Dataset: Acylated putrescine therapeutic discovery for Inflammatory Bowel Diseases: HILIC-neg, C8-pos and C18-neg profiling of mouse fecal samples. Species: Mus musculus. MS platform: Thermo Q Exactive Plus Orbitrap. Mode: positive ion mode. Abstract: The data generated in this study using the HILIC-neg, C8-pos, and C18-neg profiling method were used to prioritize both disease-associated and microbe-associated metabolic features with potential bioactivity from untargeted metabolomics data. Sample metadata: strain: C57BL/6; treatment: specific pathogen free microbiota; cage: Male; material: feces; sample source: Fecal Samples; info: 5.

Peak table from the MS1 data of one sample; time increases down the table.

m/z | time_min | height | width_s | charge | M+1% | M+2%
659.146 | 6.49 | 3.8e5 | 5 | 1 | 33 | -
397.379 | 6.49 | 3.4e5 | 5 | - | - | -
766.707 | 6.49 | 3.4e5 | 3 | - | - | -
303.304 | 6.49 | 3.3e5 | 4 | 1 | 31 | -
774.575 | 6.49 | 3.0e5 | 5 | - | - | -
437.447 | 6.49 | 2.5e5 | 4 | - | - | -
590.427 | 6.50 | 4.4e5 | 9 | 3 | 114 | -
411.430 | 6.50 | 3.4e5 | 5 | - | - | -
690.601 | 6.50 | 3.3e5 | 6 | - | - | -
688.496 | 6.50 | 2.7e5 | 8 | - | - | -
396.394 | 6.50 | 1.1e6 | 6 | 1 | 25 | -
753.565 | 6.50 | 3.1e5 | 8 | 2 | 59 | -
621.629 | 6.51 | 5.2e5 | 5 | 1 | 51 | -
683.486 | 6.51 | 3.7e5 | 5 | 3 | 68 | -
593.598 | 6.51 | 3.3e5 | 6 | 1 | 44 | -
422.294 | 6.51 | 2.5e5 | 4 | - | - | -
282.279 | 6.51 | 2.7e5 | 5 | - | - | -
527.402 | 6.51 | 2.7e5 | 5 | 2 | 67 | -
644.805 | 6.52 | 4.0e5 | 5 | - | - | -
615.788 | 6.52 | 3.3e5 | 5 | - | - | -
778.631 | 6.52 | 1.2e6 | 5 | 1 | 44 | -
752.563 | 6.52 | 6.9e5 | 8 | 2 | 85 | -
413.378 | 6.52 | 1.2e6 | 4 | 1 | 37 | -
448.415 | 6.52 | 9.7e5 | 4 | 1 | 30 | -
453.370 | 6.52 | 6.4e5 | 12 | - | - | -
295.300 | 6.52 | 5.8e5 | 4 | - | - | -
507.719 | 6.52 | 3.5e5 | 3 | 3 | 56 | -
443.389 | 6.52 | 3.0e5 | 5 | - | - | -
579.668 | 6.52 | 2.5e5 | 2 | - | - | -
427.357 | 6.53 | 4.9e5 | 8 | - | - | -
471.299 | 6.53 | 3.2e5 | 5 | - | - | -
645.139 | 6.53 | 2.8e5 | 3 | - | - | -
654.470 | 6.53 | 2.6e5 | 2 | - | - | -
797.675 | 6.53 | 2.6e5 | 3 | - | - | -
724.682 | 6.53 | 4.5e5 | 3 | 1 | 58 | -
683.153 | 6.53 | 3.1e5 | 5 | - | - | -
546.736 | 6.53 | 2.6e5 | 2 | - | - | -
630.129 | 6.54 | 3.9e5 | 5 | - | - | -
752.205 | 6.54 | 2.5e5 | 5 | - | - | -
668.476 | 6.54 | 4.1e5 | 3 | 3 | 101 | -
600.778 | 6.54 | 3.5e5 | 6 | - | - | -
418.389 | 6.55 | 1.2e6 | 4 | 1 | 26 | -
444.385 | 6.55 | 4.6e5 | 4 | 1 | 39 | -
398.363 | 6.55 | 3.8e5 | 4 | - | - | -
623.420 | 6.55 | 3.5e5 | 3 | - | - | -
546.400 | 6.55 | 3.1e5 | 8 | - | - | -
410.318 | 6.55 | 1.4e6 | 8 | - | - | -
425.303 | 6.55 | 1.3e6 | 5 | 1 | 31 | -
428.352 | 6.55 | 1.1e6 | 7 | 1 | 27 | -
827.637 | 6.55 | 5.4e5 | 5 | 1 | 55 | 18
712.413 | 6.55 | 3.0e5 | 4 | 1 | 39 | -
561.411 | 6.55 | 2.8e5 | 3 | - | - | -
600.445 | 6.56 | 3.5e5 | 7 | - | - | -
653.801 | 6.56 | 3.4e5 | 4 | - | - | -
615.119 | 6.56 | 3.3e5 | 6 | 3 | 113 | -
435.325 | 6.56 | 3.3e5 | 3 | - | - | -
421.322 | 6.56 | 6.5e5 | 11 | - | - | -
971.752 | 6.56 | 6.0e5 | 3 | 1 | 73 | 26
639.125 | 6.56 | 3.5e5 | 6 | 3 | 110 | -
737.530 | 6.56 | 2.9e5 | 5 | - | - | -
922.747 | 6.58 | 6.2e5 | 5 | 1 | 67 | -
798.495 | 6.58 | 5.9e5 | 4 | 1 | 49 | 18
622.416 | 6.58 | 4.3e5 | 2 | - | - | -
654.135 | 6.58 | 4.2e5 | 7 | - | - | -
737.194 | 6.58 | 3.0e5 | 5 | - | - | -
639.794 | 6.58 | 2.8e5 | 5 | - | - | -
340.321 | 6.58 | 9.5e5 | 5 | 1 | 29 | -
601.387 | 6.58 | 4.5e5 | 4 | 1 | 43 | -
281.247 | 6.58 | 4.3e5 | 5 | 1 | 26 | -
263.237 | 6.58 | 4.3e5 | 4 | 1 | 21 | -
609.775 | 6.59 | 3.3e5 | 6 | - | - | -
585.769 | 6.59 | 2.9e5 | 4 | 3 | 91 | -
848.125 | 6.59 | 2.7e5 | 5 | - | - | -
323.294 | 6.59 | 1.1e6 | 5 | - | - | -
624.785 | 6.60 | 3.9e5 | 6 | - | - | -
450.358 | 6.60 | 1.5e6 | 11 | - | - | -
351.323 | 6.60 | 4.8e5 | 6 | - | - | -
477.369 | 6.61 | 6.5e5 | 11 | 1 | 34 | -
457.271 | 6.61 | 4.3e5 | 9 | 1 | 28 | -
471.381 | 6.61 | 3.1e5 | 4 | 1 | 37 | -
345.276 | 6.61 | 2.8e5 | 5 | - | - | -
556.753 | 6.61 | 2.5e5 | 7 | - | - | -
433.308 | 6.61 | 6.8e5 | 5 | - | - | -
593.461 | 6.61 | 5.7e5 | 4 | - | - | -
409.311 | 6.61 | 5.1e5 | 9 | - | - | -
707.845 | 6.61 | 3.4e5 | 5 | 3 | 105 | -
610.110 | 6.61 | 2.9e5 | 9 | - | - | -
432.300 | 6.62 | 3.4e5 | 5 | - | - | -
595.435 | 6.62 | 3.1e5 | 7 | - | - | -
592.457 | 6.63 | 1.2e6 | 5 | - | - | -
449.282 | 6.63 | 4.3e5 | 5 | 1 | 32 | -
693.169 | 6.64 | 3.8e5 | 7 | 3 | 104 | -
810.495 | 6.64 | 2.5e5 | 5 | 1 | 48 | -
678.493 | 6.64 | 3.6e5 | 8 | - | - | -
595.100 | 6.64 | 3.0e5 | 6 | - | - | -
664.486 | 6.66 | 2.7e5 | 7 | - | - | -
430.376 | 6.66 | 3.8e5 | 4 | - | - | -
678.828 | 6.66 | 3.6e5 | 7 | 3 | 69 | -
541.743 | 6.67 | 2.5e5 | 7 | - | - | -
425.339 | 6.68 | 7.2e5 | 4 | 1 | 32 | -
585.431 | 6.68 | 7.5e5 | 4 | 1 | 43 | -
663.818 | 6.68 | 3.7e5 | 7 | 3 | 120 | -
296.220 | 6.69 | 8.5e5 | 82 | - | - | -
649.143 | 6.69 | 4.3e5 | 6 | 3 | 97 | -
584.422 | 6.69 | 3.0e5 | 5 | - | - | -
702.500 | 6.69 | 2.8e5 | 6 | 3 | 100 | -
803.596 | 6.69 | 3.1e5 | 9 | 2 | 82 | -
381.334 | 6.69 | 3.0e5 | 4 | - | - | -
527.067 | 6.70 | 4.0e5 | 9 | 3 | 92 | -
350.342 | 6.70 | 9.3e5 | 4 | 1 | 26 | -
781.584 | 6.70 | 7.5e5 | 10 | 1 | 46 | -
687.824 | 6.71 | 2.5e5 | 6 | 3 | 112 | -
634.801 | 6.71 | 4.8e5 | 8 | - | - | -
782.085 | 6.72 | 6.9e5 | 10 | - | - | -
619.792 | 6.73 | 4.2e5 | 7 | 3 | 91 | -
634.468 | 6.73 | 4.0e5 | 7 | - | - | -
592.421 | 6.73 | 3.5e5 | 17 | - | - | -
673.148 | 6.73 | 2.7e5 | 6 | 3 | 109 | -
580.435 | 6.73 | 9.1e5 | 4 | 1 | 38 | 7
415.297 | 6.73 | 2.8e5 | 4 | 1 | 30 | -
561.160 | 6.73 | 2.6e5 | 6 | - | - | -
598.433 | 6.74 | 2.7e5 | 5 | - | - | -
756.877 | 6.74 | 2.6e5 | 5 | - | - | -
450.431 | 6.75 | 1.3e6 | 4 | 1 | 33 | 6
591.418 | 6.75 | 8.0e5 | 17 | - | - | -
742.202 | 6.75 | 3.0e5 | 7 | 3 | 68 | -
539.147 | 6.76 | 2.5e5 | 6 | - | - | -
582.473 | 6.77 | 5.9e5 | 4 | 1 | 40 | -
658.474 | 6.77 | 3.2e5 | 7 | 3 | 105 | -
727.191 | 6.77 | 3.3e5 | 6 | - | - | -
620.457 | 6.77 | 2.9e5 | 7 | - | - | -
643.798 | 6.77 | 2.8e5 | 6 | 3 | 109 | -
741.867 | 6.77 | 2.8e5 | 5 | - | - | -
605.116 | 6.77 | 3.9e5 | 7 | 3 | 89 | -
727.527 | 6.78 | 4.6e5 | 6 | - | - | -
590.442 | 6.78 | 3.9e5 | 8 | 3 | 105 | -
624.446 | 6.79 | 8.4e5 | 4 | 1 | 38 | 15
712.851 | 6.79 | 4.6e5 | 7 | - | - | -
936.763 | 6.80 | 4.9e5 | 6 | - | - | -
629.122 | 6.80 | 2.9e5 | 6 | - | - | -
697.841 | 6.80 | 4.1e5 | 7 | 1 | 37 | -
712.516 | 6.81 | 4.1e5 | 6 | - | - | -
629.457 | 6.81 | 3.5e5 | 8 | - | - | -
614.448 | 6.81 | 3.0e5 | 7 | 3 | 115 | -
854.631 | 6.81 | 2.9e5 | 7 | 1 | 55 | -
567.420 | 6.81 | 1.3e6 | 5 | - | - | -
608.488 | 6.81 | 4.7e5 | 5 | - | - | -
549.410 | 6.81 | 3.9e5 | 4 | - | - | -
661.399 | 6.81 | 3.6e5 | 4 | 1 | 45 | -
937.766 | 6.81 | 3.4e5 | 5 | - | - | -
713.186 | 6.81 | 3.4e5 | 6 | - | - | -
667.415 | 6.81 | 3.3e5 | 5 | - | - | -
615.402 | 6.82 | 1.3e6 | 6 | 1 | 39 | 10
575.765 | 6.82 | 3.8e5 | 7 | 3 | 111 | -
463.297 | 6.82 | 3.0e5 | 5 | 1 | 36 | -
599.772 | 6.82 | 2.7e5 | 6 | - | - | -
639.439 | 6.82 | 2.5e5 | 5 | 1 | 53 | -
812.511 | 6.82 | 1.2e6 | 6 | 1 | 50 | 16
585.431 | 6.82 | 8.4e5 | 6 | 1 | 42 | -
424.333 | 6.83 | 1.2e6 | 5 | - | - | -
447.323 | 6.83 | 6.9e5 | 5 | 1 | 37 | -
442.368 | 6.83 | 4.1e5 | 3 | 1 | 37 | -
832.618 | 6.83 | 3.5e5 | 9 | - | - | -
352.357 | 6.83 | 3.5e5 | 4 | 1 | 28 | -
509.418 | 6.83 | 3.4e5 | 3 | - | - | -
855.133 | 6.83 | 3.0e5 | 8 | - | - | -
576.435 | 6.83 | 2.5e5 | 6 | - | - | -
698.175 | 6.84 | 5.4e5 | 7 | - | - | -
698.510 | 6.84 | 3.1e5 | 7 | - | - | -
602.437 | 6.84 | 2.7e5 | 6 | - | - | -
456.384 | 6.84 | 2.7e5 | 5 | 1 | 45 | -
446.316 | 6.84 | 2.6e5 | 5 | - | - | -
423.326 | 6.84 | 1.2e6 | 5 | - | - | -
455.313 | 6.84 | 1.1e6 | 11 | 1 | 32 | -
657.434 | 6.84 | 8.9e5 | 4 | 1 | 45 | 11
683.165 | 6.84 | 5.0e5 | 7 | - | - | -
635.451 | 6.84 | 4.5e5 | 4 | 1 | 54 | -
600.107 | 6.84 | 3.1e5 | 7 | - | - | -
439.321 | 6.84 | 2.6e5 | 5 | 1 | 34 | -
464.373 | 6.85 | 4.4e5 | 8 | - | - | -
561.090 | 6.85 | 3.8e5 | 8 | 3 | 94 | -
683.834 | 6.85 | 2.9e5 | 8 | 3 | 65 | -
722.181 | 6.85 | 2.5e5 | 6 | 3 | 68 | -
683.499 | 6.85 | 5.3e5 | 6 | - | - | -
413.266 | 6.85 | 3.1e5 | 11 | - | - | -
546.749 | 6.86 | 5.8e5 | 9 | 3 | 69 | -
833.120 | 6.86 | 4.0e5 | 7 | - | - | -
811.106 | 6.86 | 8.1e5 | 10 | - | - | -
413.378 | 6.86 | 5.9e5 | 5 | - | - | -
668.490 | 6.86 | 5.4e5 | 7 | 1 | 28 | -
790.900 | 6.86 | 2.5e5 | 4 | - | - | -
453.370 | 6.87 | 8.7e5 | 4 | 1 | 31 | -
423.344 | 6.87 | 3.2e5 | 4 | 1 | 24 | -
668.824 | 6.88 | 4.9e5 | 8 | 3 | 74 | -
379.318 | 6.88 | 2.5e5 | 4 | - | - | -
810.605 | 6.88 | 9.6e5 | 9 | 1 | 50 | -
546.415 | 6.88 | 6.5e5 | 9 | - | - | -
653.814 | 6.88 | 5.5e5 | 8 | 3 | 111 | -
775.890 | 6.88 | 2.5e5 | 5 | 1 | 41 | -
399.347 | 6.89 | 3.0e5 | 5 | 1 | 27 | -
597.432 | 6.89 | 2.6e5 | 5 | 2 | 63 | -
776.224 | 6.90 | 3.1e5 | 6 | 3 | 75 | -
639.473 | 6.91 | 6.1e5 | 8 | 3 | 62 | -
761.214 | 6.91 | 2.6e5 | 7 | - | - | -
639.139 | 6.92 | 5.6e5 | 8 | - | - | -
575.419 | 6.92 | 3.0e5 | 5 | - | - | -
575.670 | 6.92 | 2.6e5 | 5 | - | - | -
439.355 | 6.93 | 3.5e5 | 6 | - | - | -
440.374 | 6.93 | 4.3e5 | 4 | 1 | 30 | -
625.132 | 6.93 | 3.8e5 | 7 | - | - | -
761.549 | 6.93 | 3.4e5 | 6 | - | - | -
833.481 | 6.93 | 3.8e5 | 5 | 1 | 53 | -
746.539 | 6.93 | 3.5e5 | 6 | 3 | 134 | -
485.360 | 6.93 | 3.0e5 | 5 | 1 | 31 | -
553.657 | 6.93 | 2.6e5 | 6 | 2 | 47 | -
624.464 | 6.94 | 5.5e5 | 7 | 3 | 108 | -
463.378 | 6.95 | 3.5e5 | 7 | 1 | 19 | -
564.664 | 6.95 | 3.3e5 | 5 | - | - | -
564.413 | 6.95 | 2.9e5 | 6 | - | - | -
516.478 | 6.96 | 5.3e5 | 4 | 1 | 40 | -
648.470 | 6.96 | 3.0e5 | 7 | 3 | 93 | -
595.448 | 6.97 | 5.7e5 | 9 | - | - | -
731.863 | 6.97 | 4.0e5 | 8 | 3 | 127 | -
905.665 | 6.97 | 2.7e5 | 7 | 2 | 98 | -
400.379 | 6.97 | 1.1e6 | 4 | - | - | -
609.788 | 6.97 | 6.2e5 | 8 | 3 | 98 | -
419.329 | 6.97 | 6.1e5 | 3 | 1 | 41 | -
717.522 | 6.97 | 5.4e5 | 6 | - | - | -
405.334 | 6.97 | 3.5e5 | 4 | - | - | -
883.653 | 6.97 | 3.4e5 | 9 | 1 | 69 | -
682.577 | 6.97 | 3.3e5 | 4 | - | - | -
732.532 | 6.98 | 3.3e5 | 7 | - | - | -
542.650 | 6.98 | 2.6e5 | 5 | 2 | 39 | -
553.406 | 6.98 | 2.6e5 | 7 | - | - | -
717.188 | 6.98 | 4.9e5 | 7 | 1 | 37 | -
717.857 | 6.98 | 4.1e5 | 7 | - | - | -
619.454 | 6.98 | 3.5e5 | 9 | - | - | -
401.382 | 6.98 | 3.2e5 | 4 | - | - | -
595.113 | 6.99 | 6.0e5 | 8 | 1 | 31 | -
365.339 | 6.99 | 4.9e5 | 7 | - | - | -
634.129 | 6.99 | 2.8e5 | 8 | 3 | 84 | -
702.513 | 7.00 | 5.7e5 | 8 | 3 | 101 | -
623.201 | 7.00 | 3.0e5 | 6 | - | - | -
393.334 | 7.00 | 4.6e5 | 4 | 1 | 20 | -
617.418 | 7.00 | 3.8e5 | 5 | - | - | -
619.119 | 7.00 | 2.5e5 | 8 | - | - | -
603.451 | 7.01 | 4.2e5 | 5 | - | - | -
595.782 | 7.01 | 3.6e5 | 7 | - | - | -
884.154 | 7.01 | 3.1e5 | 9 | - | - | -
531.644 | 7.01 | 2.7e5 | 6 | - | - | -
383.331 | 7.02 | 8.5e5 | 5 | 1 | 30 | -
688.506 | 7.02 | 4.4e5 | 7 | - | - | -
814.527 | 7.02 | 4.1e5 | 5 | 1 | 54 | -
581.106 | 7.02 | 3.5e5 | 9 | - | - | -
612.194 | 7.02 | 3.4e5 | 3 | 2 | 44 | -
579.462 | 7.02 | 2.5e5 | 3 | - | - | -
421.383 | 7.02 | 1.2e6 | 4 | 1 | 31 | 5
840.127 | 7.02 | 9.2e5 | 10 | - | - | -
861.639 | 7.02 | 3.8e5 | 9 | 2 | 102 | -
498.289 | 7.02 | 2.7e5 | 5 | 1 | 28 | -
399.399 | 7.02 | 2.5e5 | 5 | - | - | -
755.561 | 7.03 | 5.5e5 | 5 | 1 | 45 | 15
404.410 | 7.03 | 3.6e5 | 4 | 1 | 26 | -
488.447 | 7.03 | 3.1e5 | 5 | 1 | 36 | -
633.795 | 7.03 | 2.7e5 | 8 | - | - | -
480.278 | 7.03 | 2.6e5 | 6 | - | - | -
687.837 | 7.03 | 6.4e5 | 7 | 3 | 106 | -
580.437 | 7.03 | 5.9e5 | 9 | 3 | 93 | -
608.433 | 7.03 | 4.5e5 | 5 | 1 | 40 | -
692.469 | 7.03 | 3.6e5 | 5 | 1 | 57 | -
411.324 | 7.04 | 2.7e5 | 5 | - | - | -
505.404 | 7.05 | 4.9e5 | 4 | 1 | 37 | -
566.096 | 7.05 | 9.8e5 | 11 | - | - | -
601.187 | 7.05 | 3.2e5 | 5 | 2 | 40 | -
371.400 | 7.05 | 5.7e5 | 4 | 1 | 23 | -
600.936 | 7.05 | 3.0e5 | 5 | - | - | -
553.441 | 7.05 | 2.7e5 | 4 | 1 | 27 | -
362.339 | 7.06 | 1.3e6 | 5 | 1 | 25 | -
469.365 | 7.06 | 8.9e5 | 4 | 1 | 30 | -
464.410 | 7.06 | 8.9e5 | 4 | 1 | 29 | -
934.641 | 7.06 | 8.0e5 | 4 | 1 | 61 | 21
575.422 | 7.06 | 3.4e5 | 5 | 1 | 36 | -
565.762 | 7.06 | 1.0e6 | 10 | 1 | 23 | -
839.626 | 7.06 | 9.9e5 | 10 | 1 | 56 | -
673.161 | 7.06 | 7.3e5 | 7 | 3 | 116 | -
939.596 | 7.06 | 5.2e5 | 4 | 1 | 61 | 23
447.383 | 7.06 | 5.1e5 | 4 | 1 | 30 | -
579.174 | 7.06 | 3.5e5 | 8 | - | - | -
590.181 | 7.06 | 3.5e5 | 7 | - | - | -
658.820 | 7.07 | 9.0e5 | 8 | 1 | 16 | -
589.930 | 7.07 | 3.0e5 | 6 | 2 | 80 | -
594.450 | 7.07 | 3.0e5 | 4 | - | - | -
780.562 | 7.08 | 2.9e5 | 7 | 3 | 139 | -
566.431 | 7.08 | 5.6e5 | 10 | - | - | -
765.886 | 7.08 | 4.0e5 | 7 | 3 | 97 | -
659.155 | 7.09 | 5.1e5 | 8 | - | - | -
682.827 | 7.09 | 2.5e5 | 9 | - | - | -
658.486 | 7.09 | 7.5e5 | 8 | - | - | -
449.154 | 7.09 | 5.2e5 | 64 | - | - | -
644.480 | 7.10 | 5.2e5 | 8 | - | - | -
409.347 | 7.10 | 5.1e5 | 5 | - | - | -
956.699 | 7.10 | 3.2e5 | 7 | 2 | 83 | -
578.923 | 7.10 | 3.0e5 | 7 | 2 | 76 | -
568.167 | 7.10 | 3.5e5 | 7 | - | - | -
751.545 | 7.11 | 5.7e5 | 7 | 1 | 17 | -
751.879 | 7.12 | 3.6e5 | 6 | - | - | -
498.346 | 7.12 | 3.3e5 | 10 | - | - | -
644.814 | 7.12 | 2.5e5 | 6 | - | - | -
503.302 | 7.12 | 2.5e5 | 11 | - | - | -
643.811 | 7.12 | 8.8e5 | 8 | 3 | 104 | -
736.869 | 7.12 | 7.1e5 | 7 | 1 | 13 | -
567.917 | 7.12 | 3.3e5 | 9 | - | - | -
934.686 | 7.12 | 2.8e5 | 9 | 2 | 129 | -
462.431 | 7.13 | 2.7e5 | 4 | 1 | 37 | -
467.386 | 7.14 | 7.1e5 | 4 | 1 | 45 | 9
397.415 | 7.14 | 5.2e5 | 4 | 1 | 30 | -
912.673 | 7.14 | 3.9e5 | 8 | - | - | -
688.551 | 7.14 | 3.1e5 | 4 | 1 | 56 | -
629.135 | 7.14 | 7.9e5 | 9 | 3 | 120 | -
736.534 | 7.14 | 6.0e5 | 7 | 1 | 40 | -
751.210 | 7.14 | 4.3e5 | 8 | - | - | -
557.412 | 7.14 | 2.5e5 | 9 | - | - | -
416.410 | 7.15 | 6.1e5 | 5 | - | - | -
399.383 | 7.15 | 4.8e5 | 4 | 1 | 24 | -
546.154 | 7.15 | 3.8e5 | 6 | - | - | -
557.161 | 7.15 | 3.8e5 | 6 | - | - | -
721.860 | 7.16 | 6.5e5 | 6 | 3 | 115 | -
891.663 | 7.16 | 2.9e5 | 9 | - | - | -
626.704 | 7.16 | 2.8e5 | 7 | - | - | -
545.903 | 7.16 | 2.5e5 | 8 | - | - | -
614.460 | 7.16 | 9.0e5 | 8 | 3 | 109 | -
737.204 | 7.16 | 4.1e5 | 7 | - | - | -
556.910 | 7.16 | 2.8e5 | 7 | - | - | -
913.175 | 7.17 | 3.7e5 | 9 | - | - | -
535.148 | 7.17 | 3.1e5 | 7 | - | - | -
546.404 | 7.17 | 2.9e5 | 7 | - | - | -
453.370 | 7.17 | 6.1e5 | 9 | 1 | 36 | -
890.660 | 7.18 | 4.5e5 | 9 | 2 | 101 | -
707.519 | 7.18 | 7.6e5 | 8 | 3 | 70 | -
416.389 | 7.18 | 4.7e5 | 3 | 1 | 36 | -
534.897 | 7.18 | 2.6e5 | 8 | - | - | -
870.151 | 7.18 | 2.5e5 | 11 | - | - | -
600.119 | 7.19 | 8.6e5 | 8 | - | - | -
615.698 | 7.19 | 3.3e5 | 8 | - | - | -
707.184 | 7.20 | 7.0e5 | 8 | 1 | 43 | -
397.368 | 7.20 | 4.4e5 | 4 | 1 | 30 | -
523.890 | 7.20 | 3.0e5 | 6 | - | - | -
446.421 | 7.20 | 2.6e5 | 3 | 1 | 37 | -
599.784 | 7.20 | 8.5e5 | 10 | - | - | -
620.411 | 7.20 | 3.3e5 | 5 | - | - | -
814.919 | 7.20 | 2.8e5 | 7 | - | - | -
453.334 | 7.21 | 3.9e5 | 5 | 1 | 31 | -
397.347 | 7.21 | 1.6e6 | 5 | 1 | 31 | -
585.109 | 7.21 | 1.4e6 | 10 | 3 | 93 | -
868.647 | 7.21 | 1.1e6 | 10 | 2 | 97 | -
692.509 | 7.21 | 8.4e5 | 9 | 3 | 111 | -
604.691 | 7.21 | 4.3e5 | 7 | - | - | -
397.383 | 7.21 | 3.2e5 | 5 | - | - | -
506.400 | 7.21 | 3.2e5 | 4 | 1 | 46 | -
419.329 | 7.21 | 3.1e5 | 4 | - | - | -
799.908 | 7.21 | 2.9e5 | 8 | 1 | 46 | -
564.463 | 7.22 | 2.6e5 | 5 | 1 | 36 | -
869.650 | 7.22 | 6.3e5 | 9 | - | - | -
524.141 | 7.22 | 3.2e5 | 7 | - | - | -
561.415 | 7.22 | 3.2e5 | 5 | - | - | -
678.502 | 7.23 | 6.2e5 | 9 | - | - | -
569.417 | 7.23 | 5.0e5 | 3 | 1 | 46 | -
586.112 | 7.23 | 3.3e5 | 10 | - | - | -
800.243 | 7.23 | 3.1e5 | 6 | 3 | 90 | -
678.168 | 7.23 | 1.2e6 | 7 | 1 | 13 | -
785.567 | 7.23 | 4.2e5 | 8 | - | - | -
604.942 | 7.23 | 2.6e5 | 8 | - | - | -
593.684 | 7.24 | 4.4e5 | 7 | 2 | 43 | -
770.557 | 7.24 | 4.1e5 | 7 | - | - | -
677.833 | 7.25 | 9.7e5 | 7 | 1 | 33 | -
593.935 | 7.25 | 3.3e5 | 6 | - | - | -
416.373 | 7.25 | 1.1e6 | 4 | 1 | 21 | -
582.678 | 7.25 | 5.3e5 | 6 | - | - | -
664.161 | 7.25 | 4.3e5 | 7 | - | - | -
785.233 | 7.25 | 4.1e5 | 7 | 1 | 50 | -
785.902 | 7.25 | 2.8e5 | 7 | 3 | 72 | -
478.426 | 7.26 | 8.5e5 | 4 | 1 | 36 | -
485.339 | 7.26 | 2.9e5 | 3 | 1 | 37 | -
702.174 | 7.26 | 2.8e5 | 3 | - | - | -
593.434 | 7.26 | 3.4e5 | 6 | 1 | 23 | -
599.446 | 7.26 | 1.5e6 | 7 | 1 | 52 | 10
653.454 | 7.26 | 6.7e5 | 5 | 1 | 46 | -
682.448 | 7.26 | 5.1e5 | 4 | 1 | 47 | -
582.426 | 7.26 | 4.1e5 | 6 | 2 | 88 | -
771.226 | 7.26 | 3.6e5 | 8 | - | - | -
663.158 | 7.27 | 1.0e6 | 9 | 3 | 107 | -
985.720 | 7.27 | 2.5e5 | 7 | 2 | 112 | -
648.817 | 7.27 | 1.3e6 | 8 | - | - | -
770.892 | 7.27 | 5.9e5 | 7 | 1 | 15 | -
649.485 | 7.27 | 3.4e5 | 7 | - | - | -
755.882 | 7.28 | 5.7e5 | 7 | - | - | -
756.551 | 7.28 | 4.7e5 | 7 | - | - | -
964.208 | 7.28 | 3.5e5 | 9 | - | - | -
379.355 | 7.28 | 2.6e5 | 5 | - | - | -
649.151 | 7.28 | 7.5e5 | 9 | - | - | -
